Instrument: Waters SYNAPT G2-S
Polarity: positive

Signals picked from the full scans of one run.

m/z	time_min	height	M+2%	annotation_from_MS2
745.1987	12.21	1.0e4	-
840.7286	12.21	7.6e3	-
508.0011	12.29	1.5e5	-
529.9820	12.29	4.1e4	-
283.0185	12.29	3.0e4	-
410.0248	12.29	1.6e4	-
584.1563	12.29	7.8e3	-
206.1515	12.29	7.5e3	-
321.1649	12.35	9.1e3	-
427.0935	12.41	2.5e4	-
758.2174	12.41	9.6e3	-
613.1576	12.50	8.0e6	-
484.1154	12.50	2.1e6	-
355.0733	12.50	9.5e5	-
635.1391	12.50	4.0e5	10
538.1252	12.50	3.2e5	-	C18H28N5O10S2+
651.1127	12.50	2.6e5	18
775.2096	12.50	2.5e5	15
130.0499	12.50	2.4e5	-
307.0826	12.50	2.1e5	-
231.0433	12.50	1.8e5	-
308.0887	12.50	1.1e5	-
298.5692	12.50	7.7e4	-
257.0764	12.50	4.6e4	-
550.1250	12.50	4.3e4	-
243.0431	12.50	4.2e4	-
757.1984	12.50	3.4e4	-
177.0328	12.50	3.4e4	-
421.0830	12.50	2.7e4	-
379.1034	12.50	1.4e4	-
346.0873	12.50	1.1e4	-
370.0977	12.50	1.0e4	-
479.2443	12.50	9.8e3	-
527.1558	12.64	3.4e4	-	C18H32NaO16+
543.1297	12.64	3.4e4	-
246.0969	12.64	1.0e4	-
508.0011	12.71	3.2e4	-
817.2468	12.71	1.1e4	-
848.4364	12.79	1.2e4	-
848.3743	12.79	9.6e3	-
